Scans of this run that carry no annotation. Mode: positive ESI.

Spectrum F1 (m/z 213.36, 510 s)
195.33,78
177.30,75
159.27,36
149.28,23
137.23,22
135.25,54
133.23,27
119.20,100
117.19,15
111.19,33
107.19,17
97.16,38
93.16,34
91.14,39
85.04,2
81.15,17
67.12,16
55.07,2

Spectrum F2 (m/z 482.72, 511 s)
482.68,34
465.67,84
465.64,63
448.65,39
448.61,35
447.64,100
447.61,67
433.62,81
433.58,76
429.62,60
419.59,36
415.59,68
415.55,41
405.56,41
387.56,49
387.53,55
369.54,40
173.54,43

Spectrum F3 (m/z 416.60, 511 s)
416.69,31
399.56,50
381.57,44
381.53,83
367.50,100
353.51,37
349.51,42
349.47,56
339.48,58
335.44,43
321.45,77
307.42,64
303.42,35
289.39,48
279.40,34
261.37,33
247.34,33

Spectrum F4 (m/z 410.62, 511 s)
410.68,19
410.62,40
410.59,48
393.58,92
393.54,94
379.51,41
375.55,100
375.52,71
361.52,64
361.49,69
347.49,48
343.49,48
333.50,40
333.46,57
315.47,44
315.43,46
273.38,38

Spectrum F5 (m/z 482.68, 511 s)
482.72,35
466.68,16
465.67,70
447.65,100
433.58,62
429.62,49
419.62,28
415.59,54
405.56,32
401.56,31
387.56,44
327.45,26

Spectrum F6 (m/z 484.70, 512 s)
467.69,31
467.65,70
450.63,31
449.66,68
449.63,100
435.63,35
435.60,85
435.56,32
431.63,46
431.60,32
421.60,31
417.60,50
417.57,63
407.57,34
403.57,35
389.55,56
357.49,41
173.54,32

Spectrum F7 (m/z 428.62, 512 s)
428.70,28
411.61,48
411.57,96
393.58,79
393.54,89
379.55,45
379.51,100
365.52,49
361.52,56
361.49,65
351.49,64
333.50,38
333.46,64
319.43,49
315.47,39
301.41,43
273.38,40

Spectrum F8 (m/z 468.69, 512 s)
468.69,34
451.68,31
451.64,97
451.61,41
433.65,48
433.62,100
419.59,87
419.55,34
415.62,30
415.59,43
405.59,41
401.56,62
391.56,42
373.53,56
359.51,40
355.51,41
341.48,33
313.45,32

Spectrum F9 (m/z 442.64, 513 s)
427.62,38
427.58,41
409.59,100
409.56,53
395.56,87
395.53,78
391.56,45
377.53,85
377.50,47
363.50,39
349.51,53
349.47,41
335.48,45
335.44,38
317.45,51
289.39,39

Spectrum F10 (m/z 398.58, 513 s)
381.57,60
381.53,100
363.54,79
363.50,76
349.51,41
349.47,92
335.48,43
331.48,44
331.45,39
321.45,56
303.46,43
303.42,57
289.39,47
275.40,38
261.37,37
243.34,40

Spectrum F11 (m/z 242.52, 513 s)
242.52,100
186.41,11
184.39,5
173.54,1
142.30,23
130.29,2
100.21,3
57.13,1

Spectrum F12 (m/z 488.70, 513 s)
488.79,67
453.66,60
453.63,84
439.63,62
439.60,97
435.63,62
421.60,91
421.57,100
407.57,43
403.57,52
393.54,63
389.54,43
379.51,50
375.55,43
375.52,50
361.49,67
343.49,46
173.54,65

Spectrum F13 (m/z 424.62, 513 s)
424.66,100
424.62,14
424.58,11
407.61,13
407.57,38
393.54,10
389.58,15
389.54,30
375.52,24
361.52,16
357.49,14
347.49,18
343.49,10
329.46,21
315.43,10
301.44,11
287.41,10

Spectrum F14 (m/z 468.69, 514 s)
453.66,58
453.62,74
435.67,18
435.63,94
435.60,88
421.60,60
421.57,100
417.60,44
407.57,41
403.57,61
403.54,58
393.54,45
389.51,37
375.55,39
375.52,65
361.49,42
357.52,41
315.44,37

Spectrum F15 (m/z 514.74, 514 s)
499.71,51
481.68,85
481.65,95
467.65,78
467.62,95
450.63,55
449.63,100
449.59,95
435.60,62
431.60,56
421.60,71
421.57,90
407.54,55
403.54,56
389.55,51
389.51,55
361.49,59
173.54,97

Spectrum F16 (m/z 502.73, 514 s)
487.72,69
487.68,89
473.65,39
469.68,48
469.64,37
455.61,48
437.61,65
437.58,69
423.58,37
405.56,42
395.52,40
377.50,56
285.39,39
239.33,37
219.32,44
173.54,100
123.20,38
109.17,39

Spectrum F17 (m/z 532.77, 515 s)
532.85,41
532.75,43
532.71,37
515.74,41
515.70,47
483.67,40
480.75,32
465.64,55
462.73,100
451.61,35
447.61,38
437.61,40
437.58,34
433.58,30
405.55,32
387.53,32
337.59,33
165.25,32

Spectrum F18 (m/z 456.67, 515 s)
456.68,16
439.63,71
439.59,40
421.60,88
421.57,39
407.57,85
407.54,52
403.57,37
393.58,36
389.55,85
379.55,43
361.52,49
361.49,36
347.49,37
329.46,35
301.44,32
131.20,100

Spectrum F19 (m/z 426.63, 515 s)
426.64,30
409.59,81
409.56,39
391.56,100
377.53,64
377.50,36
373.54,32
363.54,33
359.51,68
349.51,31
349.47,29
345.51,30
331.48,58
317.45,32
313.45,34
271.40,26

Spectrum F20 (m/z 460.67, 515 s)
460.69,35
460.66,38
443.64,37
425.60,94
411.57,88
411.54,39
407.57,35
393.54,100
379.51,39
375.52,44
365.52,61
361.49,57
351.49,40
347.49,36
333.46,59
315.43,38
287.41,39
273.38,42

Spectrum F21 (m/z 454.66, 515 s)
454.69,18
454.66,40
437.65,47
437.61,100
419.62,68
419.59,91
405.56,89
391.56,35
387.56,28
387.53,55
377.53,47
373.53,30
359.50,53
345.48,38
341.48,29
327.45,31
317.45,30
299.42,29

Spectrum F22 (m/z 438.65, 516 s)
438.65,46
421.60,100
421.57,29
403.61,29
403.57,87
389.55,53
385.55,32
375.55,37
375.52,23
371.52,40
361.52,39
357.52,35
343.49,49
329.46,32
325.47,27
301.44,24

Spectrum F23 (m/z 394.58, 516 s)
394.69,11
394.58,17
378.54,15
377.57,20
377.53,82
360.51,22
359.50,100
347.49,24
345.48,17
341.48,15
333.46,25
331.48,28
329.46,19
317.45,22
205.29,19
155.22,15
137.20,35

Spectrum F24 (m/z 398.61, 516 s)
381.57,61
381.53,100
363.54,81
363.50,77
349.51,39
349.47,85
335.48,47
331.48,39
331.45,51
321.45,66
307.42,41
303.46,39
303.42,64
289.39,47
275.40,37
243.34,36

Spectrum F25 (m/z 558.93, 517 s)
558.93,100
523.74,4
523.70,3
509.71,3
509.67,3
492.68,2
491.68,6
491.64,2
463.62,3
449.59,2
445.59,3
431.60,4
431.56,4
413.57,3
215.34,18
167.24,2
148.26,16
95.14,2

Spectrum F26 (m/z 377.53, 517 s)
377.53,43
360.51,24
359.50,100
347.49,26
341.48,18
331.48,37
329.46,25
267.35,20
205.29,28
203.27,39
155.22,22
147.19,6
137.20,59
135.18,6
119.17,19
109.17,20
107.16,20
81.15,42

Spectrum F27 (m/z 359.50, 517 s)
359.54,24
359.50,93
341.48,26
311.42,27
283.40,18
267.35,31
265.37,19
217.30,17
205.29,49
203.27,52
155.22,34
137.20,100
109.17,38
107.16,26
81.15,63
79.13,19

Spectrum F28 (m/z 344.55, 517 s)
344.60,39
309.48,18
295.45,22
295.41,21
277.42,100
267.39,19
249.40,41
235.37,16
235.33,16
231.37,21
217.34,16
213.34,20
207.31,18
193.28,16
175.25,18
95.14,28

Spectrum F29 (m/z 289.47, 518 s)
289.47,100
289.43,47
271.44,31
267.32,36
265.31,10
231.37,51
229.39,20
229.35,35
215.32,17
201.33,14
187.30,25
175.25,14
173.54,23
163.24,15
161.26,15
145.24,18
135.21,15
111.15,17

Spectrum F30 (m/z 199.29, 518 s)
199.29,54
181.27,91
163.24,75
153.24,100
139.21,24
135.21,98
125.22,40
117.19,47
111.15,24
107.19,59
107.16,22
97.12,7
93.16,33
91.14,22
79.13,52
74.17,27
55.11,18
55.07,34

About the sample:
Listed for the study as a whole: Synechococcus, environmental samples
MS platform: Orbitrap ID-X
Extract: PPL solid-phase extraction
Method: Orbitrap ID-X, positive mode, MS2
Material: marine dissolved organic matter
Title: DOM Interlab-LCMS 2021 - lab13
Accession: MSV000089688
